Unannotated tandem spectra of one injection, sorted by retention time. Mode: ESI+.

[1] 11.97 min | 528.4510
over 40%: 112.078. 10 to 40%: 165.093	528.452. up to 10%: 113.083	166.103	189.096	191.112	455.399.

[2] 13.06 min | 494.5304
over 40%: 494.529. 10 to 40%: 88.077. up to 10%: 85.102.

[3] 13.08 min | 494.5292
over 40%: 494.529. 10 to 40%: 88.077. up to 10%: 85.102.

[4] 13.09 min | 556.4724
over 40%: 128.106	140.107	165.091	556.472. 10 to 40%: 469.404	554.454. up to 10%: 86.096	99.069	127.101	129.110	166.096	191.109	203.099	205.121	467.390	470.408.

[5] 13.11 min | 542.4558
over 40%: 126.091	165.091. 10 to 40%: 542.457. up to 10%: 72.083	99.069	114.091	127.095	166.094	179.109	189.090	191.105	205.117	429.363	454.373	455.389	456.388	470.412	501.354	525.455	527.452	540.455	540.483.

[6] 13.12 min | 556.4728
over 40%: 128.107	140.107	165.091. 10 to 40%: 469.404	554.454	556.470. up to 10%: 86.099	113.083	129.111	141.109	166.095	179.107	189.088	203.105	205.121	429.373	455.387	467.388	468.395	470.408	541.446	553.279.

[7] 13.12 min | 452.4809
over 40%: 452.483. 10 to 40%: 256.262. up to 10%: 187.075	188.083	200.202	228.232	257.266	284.297.

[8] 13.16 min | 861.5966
over 40%: 307.263	861.598. 10 to 40%: 308.267. up to 10%: 89.061	95.087	109.102	133.086	177.113	245.226	263.236	309.274	437.235	721.478	721.980	857.562	857.897	858.035	858.230	858.284	858.551	858.793	859.623.

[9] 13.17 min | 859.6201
over 40%: 307.263. 10 to 40%: 133.086	308.267. up to 10%: 89.060	95.086	109.101	177.112	245.226	263.237	289.254	309.276	351.289	437.235	856.554	856.896	857.229	857.561	857.893.

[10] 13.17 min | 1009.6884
over 40%: 307.263. 10 to 40%: 133.086	308.267	309.278	1009.688. up to 10%: 89.061	109.102	177.112	195.123	221.138	239.149	245.226	263.237	283.176	283.264	310.281	311.292	327.200	333.280	351.289	525.289.

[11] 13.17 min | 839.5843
over 40%: 307.263. 10 to 40%: 133.086	308.267. up to 10%: 89.061	95.086	109.102	137.133	177.113	184.074	195.122	245.227	263.237	289.252	309.276	311.295	351.289	481.263	525.287	569.316	613.342	657.369	839.584.

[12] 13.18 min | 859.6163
over 40%: 307.263. 10 to 40%: 133.086	308.267. up to 10%: 89.061	95.087	109.102	177.113	245.226	263.237	289.252	309.275	351.287.

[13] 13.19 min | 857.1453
over 40%: 307.263. 10 to 40%: 133.086	308.267. up to 10%: 89.061	95.086	109.102	177.112	221.139	239.148	245.227	263.237	289.251	309.276	333.280	351.290	437.238	525.289	569.313.

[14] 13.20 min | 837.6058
over 40%: 307.263. 10 to 40%: 133.086	308.267. up to 10%: 89.060	95.086	109.102	123.117	149.134	177.112	184.073	221.139	245.226	263.237	264.239	283.175	289.253	309.276	311.293	351.290	481.259	613.339.

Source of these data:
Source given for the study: food metagenome
MS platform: maXis
Method: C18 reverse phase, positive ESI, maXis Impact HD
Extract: ethanol-water
Study: GFOP - Food - Plate1-26;28
